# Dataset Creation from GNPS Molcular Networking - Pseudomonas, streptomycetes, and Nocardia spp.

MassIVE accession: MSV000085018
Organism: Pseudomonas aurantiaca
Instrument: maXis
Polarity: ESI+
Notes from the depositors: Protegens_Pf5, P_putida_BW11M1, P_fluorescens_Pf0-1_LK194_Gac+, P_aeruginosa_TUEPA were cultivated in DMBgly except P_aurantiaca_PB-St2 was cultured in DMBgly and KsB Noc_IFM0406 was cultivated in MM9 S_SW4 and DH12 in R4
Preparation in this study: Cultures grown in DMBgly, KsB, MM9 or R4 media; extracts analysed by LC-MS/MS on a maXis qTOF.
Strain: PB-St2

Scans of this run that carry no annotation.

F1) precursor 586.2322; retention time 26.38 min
masses: [120.0446,324.1137,352.1086,353.1125,370.1193,371.1233,372.1325,383.1273,384.1304,586.2348]
heights: [327,189,439,117,999,280,73,809,221,252]

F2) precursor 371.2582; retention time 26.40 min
masses: [153.0885,202.0640,203.0717,204.0748,205.0683,206.0845,283.1228,297.1400,369.1964,371.2601]
heights: [18,331,999,85,31,14,34,26,11,281]

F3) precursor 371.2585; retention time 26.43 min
masses: [202.0639,203.0717,204.0751,205.0686,206.0849,214.0736,283.1241,284.1301,297.1398,371.2598]
heights: [328,999,104,44,22,22,63,23,37,319]

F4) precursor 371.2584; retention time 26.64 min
masses: [153.0888,202.0639,203.0717,204.0605,204.0749,205.0684,333.2408,371.2599]
heights: [16,246,999,14,96,53,17,251]

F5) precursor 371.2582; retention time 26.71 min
masses: [153.0893,202.0638,203.0716,204.0749,205.0675,333.2409,371.2597]
heights: [15,261,999,93,45,15,249]

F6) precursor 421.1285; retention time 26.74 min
masses: [197.0714,198.0746,209.0713,213.0664,214.0697,225.0663,226.0695,419.1838,419.2773,421.1300]
heights: [999,135,132,954,121,747,101,175,41,72]

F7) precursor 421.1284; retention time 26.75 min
masses: [197.0714,198.0746,209.0713,213.0663,214.0697,225.0663,226.0699,418.1904,419.1836,421.1301]
heights: [999,136,126,931,122,728,107,31,136,72]

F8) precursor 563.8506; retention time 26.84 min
masses: [86.0966,201.1240,213.0875,219.1347,256.2279,257.2313,284.2230,312.1565,401.2408,496.3037]
heights: [999,88,92,95,753,129,272,149,61,145]

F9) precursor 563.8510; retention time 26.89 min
masses: [86.0965,201.1239,213.0875,219.1346,256.2278,257.2312,284.2228,312.1561,401.2400,496.3039]
heights: [999,102,110,112,878,152,328,192,78,177]

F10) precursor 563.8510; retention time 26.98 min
masses: [86.0966,201.1239,213.0876,219.1345,256.2278,257.2313,284.2226,312.1559,401.2402,496.3036]
heights: [999,84,88,94,745,130,289,156,67,140]

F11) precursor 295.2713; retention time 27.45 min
masses: [95.0854,109.0647,207.1743,223.1692,225.1848,237.1848,239.2004,240.2037,251.2005,253.2160]
heights: [67,72,79,294,233,346,999,163,173,301]

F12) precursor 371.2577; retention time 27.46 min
masses: [111.0419,153.0891,202.0638,203.0716,204.0749,205.0679,333.2408,371.2597]
heights: [12,21,262,999,99,44,19,365]
